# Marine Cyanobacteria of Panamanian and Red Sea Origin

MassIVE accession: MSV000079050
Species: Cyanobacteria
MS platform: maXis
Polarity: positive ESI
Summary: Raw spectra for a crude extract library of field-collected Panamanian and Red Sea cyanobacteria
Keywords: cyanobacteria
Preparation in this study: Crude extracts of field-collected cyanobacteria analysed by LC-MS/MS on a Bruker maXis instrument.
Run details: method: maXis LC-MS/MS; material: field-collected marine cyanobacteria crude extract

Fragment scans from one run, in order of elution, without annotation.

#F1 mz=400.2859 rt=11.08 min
Ion m/z	Int.
133.0338	6
135.0786	6
135.1212	7
148.0782	5
163.1461	9
174.0551	4
175.1483	6
205.1299	6
227.2383	10
228.2409	9
247.2428	5
294.2196	8
308.2494	6
366.2434	6
368.2176	8
368.2606	15
369.2696	6
380.2592	9
387.7384	6
397.3784	11
398.2798	9
400.2879	100

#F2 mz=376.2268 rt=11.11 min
Ion m/z	Int.
105.0714	6
180.0838	6
300.2031	6
329.2352	4
358.2264	7
376.2278	100

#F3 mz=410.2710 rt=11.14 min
Ion m/z	Int.
107.0830	8
111.1162	9
134.0954	15
141.0173	8
144.0100	12
162.0988	8
164.0146	39
168.0123	8
182.0265	23
186.0172	17
219.0906	16
227.2365	39
316.1697	8
334.1895	12
341.6718	8
346.2180	50
347.2262	16
364.2304	8
366.2115	31
392.2622	100
393.2675	28
410.2724	35

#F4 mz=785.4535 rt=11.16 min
Ion m/z	Int.
125.0484	5
148.1223	5
184.0691	9
306.1199	5
333.1343	4
354.2495	16
376.2323	7
402.2086	4
404.2231	100
405.2267	39
406.2205	10
423.2668	3
432.2548	10
432.3108	5
433.2533	5
434.2305	41
435.2369	11
435.3288	5
436.2340	7
564.7691	5
620.2522	5
781.5452	5

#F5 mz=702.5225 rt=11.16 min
Ion m/z	Int.
133.0604	7
134.0980	4
161.0975	3
222.2193	4
250.2168	5
268.2269	7
294.2278	7
302.2354	6
354.2453	100
355.2455	9
376.2448	4
518.4685	4
528.4864	5
536.4622	4
554.4725	11
555.4872	3
570.4722	7
571.4644	4
666.5013	11
667.5224	6
684.5107	4
700.4572	4

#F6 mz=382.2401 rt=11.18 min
Ion m/z	Int.
113.9986	6
125.9993	4
128.0170	6
135.1143	5
144.0116	5
156.0116	14
166.0325	4
168.0123	9
206.0644	5
209.1908	6
318.1876	20
319.1964	7
336.1974	69
337.2004	25
338.1923	6
339.2119	5
352.2335	6
353.2373	4
354.2046	5
364.2306	10
380.2201	5
382.2422	100

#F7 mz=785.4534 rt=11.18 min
Ion m/z	Int.
184.0730	7
354.2449	7
404.2230	100
405.2244	27
406.2218	7
434.2331	14
435.2369	5
783.5283	5
785.4593	5

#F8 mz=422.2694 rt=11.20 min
Ion m/z	Int.
135.1140	2
143.0638	4
143.0843	2
154.0194	2
173.1394	1
188.0503	3
219.0975	2
359.2258	2
365.3197	2
368.2306	2
369.2248	2
420.2072	2
422.2701	100

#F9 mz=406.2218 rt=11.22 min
Ion m/z	Int.
111.1127	11
134.0933	6
160.0425	4
188.0531	9
241.2546	6
242.2530	8
243.2650	11
360.2343	10
403.2873	38
404.2218	100
404.2907	5
406.2233	17

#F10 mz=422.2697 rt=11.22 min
Ion m/z	Int.
95.0853	2
112.0214	2
132.0949	1
134.0946	3
149.0296	2
152.0511	4
154.0202	1
187.1091	2
188.0527	2
219.0985	1
220.0927	2
263.1320	2
368.2206	2
407.3340	2
420.3512	2
420.7285	2
422.2714	100

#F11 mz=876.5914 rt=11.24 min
Ion m/z	Int.
63.0957	5
153.0545	6
171.0630	8
252.1462	6
263.2593	5
400.2859	4
414.1823	4
418.2967	5
422.2687	88
422.7850	3
423.2726	38
424.2668	11
474.3646	4
476.2246	5
477.3178	100
478.1765	4
478.3221	53
479.3180	5
599.4193	5
654.8847	4
874.4227	4
874.5663	4

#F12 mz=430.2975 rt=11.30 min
Ion m/z	Int.
97.1003	9
105.0712	4
111.1165	9
112.0203	6
125.1333	7
125.9977	6
133.1004	4
158.0288	22
172.0435	7
191.0524	4
195.2104	5
205.1912	4
227.2368	66
228.2418	16
229.2443	4
352.2274	8
353.2227	4
382.2421	6
384.2574	20
385.2613	4
427.3031	6
430.2980	100
